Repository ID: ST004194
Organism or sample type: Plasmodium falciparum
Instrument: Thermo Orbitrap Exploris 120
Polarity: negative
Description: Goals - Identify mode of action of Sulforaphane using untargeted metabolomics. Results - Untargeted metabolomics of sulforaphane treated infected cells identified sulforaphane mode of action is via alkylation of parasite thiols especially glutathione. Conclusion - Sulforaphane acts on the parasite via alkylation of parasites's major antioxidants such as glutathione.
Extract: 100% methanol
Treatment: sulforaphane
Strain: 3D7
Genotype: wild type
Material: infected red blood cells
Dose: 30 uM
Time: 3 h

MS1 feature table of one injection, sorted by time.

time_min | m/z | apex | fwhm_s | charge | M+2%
12.55 | 1012.651 | 1.3e5 | 10 | - | -
12.55 | 723.426 | 1.1e5 | 15 | - | -
12.55 | 575.804 | 8.8e4 | 15 | - | -
12.56 | 822.054 | 2.0e5 | 17 | - | -
12.56 | 844.045 | 2.0e5 | 15 | - | -
12.56 | 719.429 | 1.1e5 | 8 | - | -
12.56 | 773.737 | 8.6e4 | 17 | - | -
12.56 | 955.180 | 8.6e4 | 9 | - | -
12.56 | 406.014 | 7.5e4 | 7 | - | -
12.58 | 115.004 | 4.5e5 | 13 | - | -
12.58 | 362.051 | 3.4e5 | 13 | - | -
12.58 | 926.682 | 1.8e5 | 15 | - | -
12.58 | 71.014 | 1.4e5 | 9 | - | -
12.58 | 998.661 | 1.3e5 | 15 | - | -
12.58 | 985.330 | 1.2e5 | 20 | - | -
12.59 | 928.688 | 7.4e4 | 11 | - | -
12.61 | 917.700 | 1.0e5 | 33 | - | -
12.61 | 914.197 | 9.3e4 | 7 | - | -
12.61 | 936.700 | 8.3e4 | 7 | - | -
12.62 | 372.141 | 2.7e5 | 12 | 1 | -
12.62 | 384.033 | 1.2e5 | 11 | - | -
12.62 | 275.088 | 9.4e4 | 9 | - | -
12.62 | 697.105 | 8.1e4 | 10 | - | -
12.62 | 621.815 | 6.7e4 | 11 | - | -
12.64 | 942.713 | 8.3e4 | 7 | - | -
12.64 | 180.926 | 7.7e4 | 34 | - | -
12.64 | 970.710 | 7.6e4 | 7 | - | -
12.65 | 648.118 | 1.5e5 | 26 | - | -
12.65 | 725.758 | 8.9e4 | 19 | - | -
12.65 | 96.977 | 7.3e4 | 49 | - | -
12.65 | 922.047 | 7.3e4 | 5 | - | -
12.67 | 259.022 | 4.1e5 | 13 | - | -
12.68 | 909.034 | 1.6e5 | 50 | - | -
12.68 | 185.971 | 1.3e5 | 39 | - | -
12.68 | 1020.654 | 1.2e5 | 20 | - | -
12.68 | 334.883 | 1.1e5 | 13 | - | -
12.68 | 661.449 | 9.7e4 | 15 | - | -
12.68 | 1010.163 | 9.6e4 | 11 | - | -
12.68 | 199.145 | 7.2e4 | 11 | - | -
12.70 | 71.014 | 1.3e5 | 10 | - | -
